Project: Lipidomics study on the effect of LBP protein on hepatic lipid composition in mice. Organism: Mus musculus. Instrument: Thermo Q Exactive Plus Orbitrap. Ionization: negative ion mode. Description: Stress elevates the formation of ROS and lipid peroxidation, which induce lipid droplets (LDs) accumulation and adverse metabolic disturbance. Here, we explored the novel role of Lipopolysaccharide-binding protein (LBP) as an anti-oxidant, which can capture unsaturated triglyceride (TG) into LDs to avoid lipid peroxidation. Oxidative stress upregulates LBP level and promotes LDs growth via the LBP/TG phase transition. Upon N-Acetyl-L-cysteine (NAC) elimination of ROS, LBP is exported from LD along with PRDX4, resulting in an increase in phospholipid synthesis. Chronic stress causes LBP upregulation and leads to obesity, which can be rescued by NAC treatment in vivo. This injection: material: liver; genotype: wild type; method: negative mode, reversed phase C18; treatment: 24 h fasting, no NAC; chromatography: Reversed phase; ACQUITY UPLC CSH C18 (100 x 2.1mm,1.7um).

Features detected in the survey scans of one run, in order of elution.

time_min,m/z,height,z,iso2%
8.18,207.0659,8.8e4,-,-
8.18,261.1343,8.4e4,-,-
8.21,1544.0833,2.1e5,1,38
8.21,216.9967,1.5e5,-,-
8.23,740.5504,5.8e5,1,-
8.23,848.5424,4.8e5,-,-
8.23,847.5346,4.7e5,-,-
8.25,1607.1092,7.1e5,-,-
8.25,206.9722,2.2e5,-,-
8.30,301.2213,9.6e5,-,-
8.30,850.1126,8.1e5,3,-
8.30,851.1154,4.0e5,-,-
8.30,842.5297,2.0e5,-,-
8.32,840.5332,6.8e5,-,-
8.32,851.0338,5.6e5,1,-
8.39,687.5443,7.3e5,-,-
8.39,1579.1436,5.4e5,1,-
8.41,844.5503,8.4e5,1,-
8.41,219.1441,7.0e5,-,-
8.41,223.8885,6.7e5,-,-
8.41,1708.1528,6.0e5,-,-
8.41,223.6446,5.3e5,-,-
8.41,841.5420,5.1e5,-,-
8.41,883.5339,3.9e5,-,-
8.41,219.3950,3.7e5,-,-
8.41,219.1508,3.2e5,-,-
8.41,833.5183,2.7e5,-,-
8.41,219.4012,2.1e5,-,-
8.41,820.5707,2.0e5,-,-
8.41,674.5136,1.9e5,-,-
8.43,524.2780,1.1e6,1,-
8.43,911.5582,9.8e5,1,-
8.43,720.4976,9.2e5,1,-
8.43,812.5237,9.0e5,-,-
8.43,452.2784,8.3e5,1,-
8.43,530.3531,6.6e5,-,-
8.43,769.5026,6.4e5,-,-
8.43,208.0645,6.0e5,-,-
8.43,782.4979,6.0e5,1,-
8.43,806.4978,5.3e5,1,-
8.43,563.2287,5.3e5,-,-
8.43,486.2799,5.2e5,-,-
8.43,810.5288,5.0e5,-,-
8.43,859.5327,4.7e5,1,-
8.43,624.5214,4.6e5,-,-
8.43,675.5199,4.5e5,-,-
8.43,514.2754,4.3e5,-,-
8.43,782.5354,4.3e5,-,-
8.43,857.5194,4.2e5,1,-
8.43,796.5149,4.2e5,-,-
8.43,808.5114,4.1e5,-,-
8.43,383.3531,3.9e5,-,-
8.43,892.5340,3.8e5,-,-
8.43,700.5293,3.3e5,1,-
8.43,945.5683,3.2e5,-,-
8.43,223.8953,3.0e5,-,-
8.43,562.2297,3.0e5,-,-
8.43,561.2289,2.9e5,-,-
8.43,798.5344,2.8e5,-,-
8.43,679.4952,2.7e5,-,-
8.43,866.5486,2.4e5,-,-
8.43,793.5044,2.3e5,-,-
8.43,560.2283,2.3e5,-,-
8.43,832.5146,2.3e5,-,-
8.43,740.5470,1.9e5,-,-
8.43,311.2228,1.5e5,-,-
8.43,804.5216,1.1e5,-,-
8.45,265.1479,9.3e5,-,-
8.45,530.2702,8.4e5,1,-
8.45,735.4973,6.4e5,-,-
8.45,500.2784,5.9e5,-,-
8.45,485.2729,5.4e5,-,-
8.45,906.6179,5.2e5,-,-
8.45,478.2939,5.2e5,-,-
8.45,377.2732,4.0e5,-,-
8.45,206.9723,3.7e5,-,-
8.45,823.5470,3.5e5,-,-
8.45,677.5006,2.8e5,-,-
8.45,836.5816,2.7e5,-,-
8.45,242.1758,1.3e5,-,-
8.48,505.3505,5.4e5,1,-
8.48,864.5403,3.4e5,-,-
8.48,867.5541,2.4e5,-,-
8.48,249.9778,2.3e5,-,-
8.48,230.1419,2.1e5,-,-
8.48,235.9259,1.9e5,-,-
8.48,504.3543,1.8e5,-,-
8.48,545.3470,1.4e5,-,-
8.50,631.3356,5.9e5,-,-
8.50,269.2121,2.0e5,-,-
8.52,782.6382,4.7e5,1,-
8.52,806.5359,2.4e5,-,-
8.52,491.3593,1.3e5,-,-
8.52,874.5574,1.3e5,-,-
8.54,732.4980,1.0e6,1,-
8.54,700.4923,4.8e5,1,-
8.54,294.1791,1.4e5,-,-
8.54,309.2069,7.4e4,-,-
8.56,818.5340,8.0e5,-,-
8.56,774.5843,3.2e5,-,-
